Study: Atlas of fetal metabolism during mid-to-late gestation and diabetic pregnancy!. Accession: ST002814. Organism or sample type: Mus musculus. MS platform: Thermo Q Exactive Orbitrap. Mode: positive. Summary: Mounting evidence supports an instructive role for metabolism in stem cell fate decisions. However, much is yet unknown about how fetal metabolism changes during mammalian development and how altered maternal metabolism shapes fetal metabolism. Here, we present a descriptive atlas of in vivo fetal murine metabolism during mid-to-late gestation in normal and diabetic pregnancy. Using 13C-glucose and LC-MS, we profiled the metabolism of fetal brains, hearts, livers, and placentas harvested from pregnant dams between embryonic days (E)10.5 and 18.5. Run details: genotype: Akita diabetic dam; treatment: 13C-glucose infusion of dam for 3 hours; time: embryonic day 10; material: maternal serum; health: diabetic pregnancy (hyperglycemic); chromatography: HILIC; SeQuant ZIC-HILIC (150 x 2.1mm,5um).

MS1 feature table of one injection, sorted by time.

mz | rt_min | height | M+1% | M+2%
204.1336 | 7.67 | 1.3e5 | - | -
173.0914 | 7.67 | 1.3e5 | - | -
251.0687 | 7.67 | 1.3e5 | - | -
278.1237 | 7.67 | 1.0e5 | - | -
301.1327 | 7.67 | 8.8e4 | - | -
271.1120 | 7.67 | 8.3e4 | - | -
146.0921 | 7.67 | 7.3e4 | - | -
307.0250 | 7.67 | 6.1e4 | - | -
363.1494 | 7.72 | 3.3e5 | - | -
292.1128 | 7.72 | 1.5e5 | - | -
270.0636 | 7.72 | 8.9e4 | - | -
214.1373 | 7.72 | 8.6e4 | - | -
211.1275 | 7.72 | 5.0e4 | - | -
143.1177 | 7.77 | 2.8e5 | - | -
297.0047 | 7.77 | 1.3e5 | - | -
320.1439 | 7.77 | 8.0e4 | - | -
189.0864 | 7.81 | 2.3e5 | - | -
227.1133 | 7.81 | 1.8e5 | - | -
517.1271 | 7.81 | 1.8e5 | - | -
547.1175 | 7.81 | 1.2e5 | - | -
305.0998 | 7.81 | 8.4e4 | - | -
265.0228 | 7.81 | 6.5e4 | - | -
315.2150 | 7.87 | 2.5e5 | - | -
256.0573 | 7.87 | 2.3e5 | 36 | -
291.0842 | 7.87 | 1.9e5 | - | -
346.0192 | 7.87 | 1.9e5 | - | -
315.0925 | 7.87 | 7.9e4 | - | -
315.0472 | 7.91 | 3.3e5 | - | -
331.1159 | 7.91 | 3.1e5 | - | -
315.0511 | 7.91 | 2.6e5 | - | -
331.5456 | 7.91 | 2.3e5 | - | -
810.1209 | 7.91 | 2.2e5 | 108 | -
342.0278 | 7.91 | 1.8e5 | - | -
337.0487 | 7.91 | 1.8e5 | - | -
328.0810 | 7.91 | 1.7e5 | - | -
315.1339 | 7.91 | 1.7e5 | - | -
602.1330 | 7.91 | 1.6e5 | - | -
257.0607 | 7.91 | 1.6e5 | - | -
315.2205 | 7.91 | 1.6e5 | - | -
271.5695 | 7.91 | 1.5e5 | - | -
637.1140 | 7.91 | 9.9e4 | - | -
216.0627 | 7.91 | 9.0e4 | - | -
172.1521 | 7.91 | 4.9e4 | - | -
152.1277 | 7.91 | 4.4e4 | - | -
70.0647 | 7.91 | 3.6e4 | - | -
406.0754 | 7.96 | 3.4e5 | - | -
376.0630 | 7.96 | 2.9e5 | - | -
991.1172 | 7.96 | 2.8e5 | - | -
82.7601 | 7.96 | 2.8e5 | - | -
287.0538 | 7.96 | 2.7e5 | - | -
175.0310 | 7.96 | 2.4e5 | - | -
159.0756 | 7.96 | 2.3e5 | - | -
339.0343 | 7.96 | 2.2e5 | - | -
247.0916 | 7.96 | 2.0e5 | - | -
166.0256 | 7.96 | 2.0e5 | - | -
826.0981 | 7.96 | 2.0e5 | 87 | -
813.1167 | 7.96 | 1.9e5 | - | -
649.0957 | 7.96 | 1.9e5 | - | -
393.0441 | 7.96 | 1.8e5 | - | -
497.5643 | 7.96 | 1.6e5 | - | -
480.0843 | 7.96 | 1.5e5 | - | -
71.7889 | 7.96 | 1.4e5 | - | -
73.5643 | 7.96 | 1.3e5 | - | -
507.0478 | 7.96 | 1.3e5 | - | -
125.9850 | 7.96 | 1.2e5 | - | -
88.0385 | 7.96 | 1.2e5 | - | -
420.1083 | 7.96 | 1.2e5 | - | -
78.7658 | 7.96 | 1.1e5 | - | -
132.0614 | 7.96 | 1.1e5 | - | -
374.1030 | 7.96 | 1.1e5 | - | -
332.0925 | 7.96 | 1.1e5 | - | -
370.5308 | 7.96 | 1.1e5 | - | -
97.9915 | 7.96 | 1.0e5 | - | -
490.0721 | 7.96 | 9.7e4 | - | -
246.5392 | 7.96 | 8.9e4 | - | -
140.0003 | 7.96 | 7.7e4 | - | -
623.1330 | 7.96 | 7.2e4 | - | -
983.1284 | 7.96 | 7.0e4 | - | -
146.0434 | 7.96 | 6.9e4 | - | -
433.0235 | 7.96 | 6.8e4 | - | -
672.0668 | 7.96 | 6.7e4 | - | -
975.6424 | 7.96 | 6.4e4 | - | -
73.5244 | 7.96 | 5.4e4 | - | -
175.0710 | 7.96 | 4.9e4 | - | -
256.2627 | 7.96 | 4.9e4 | - | -
331.1986 | 8.01 | 3.6e5 | - | -
293.1239 | 8.01 | 2.9e5 | - | -
415.0504 | 8.01 | 2.6e5 | - | -
331.1236 | 8.01 | 2.5e5 | - | -
139.0175 | 8.01 | 2.3e5 | - | -
829.0942 | 8.01 | 2.3e5 | 35 | -
331.0888 | 8.01 | 2.2e5 | - | -
414.5510 | 8.01 | 1.6e5 | - | -
315.0419 | 8.01 | 1.2e5 | - | -
478.0967 | 8.01 | 1.1e5 | - | -
828.0936 | 8.01 | 1.1e5 | - | -
330.9596 | 8.01 | 1.1e5 | - | -
315.1074 | 8.01 | 1.0e5 | - | -
580.0686 | 8.01 | 9.7e4 | - | -
114.0549 | 8.01 | 8.0e4 | - | -
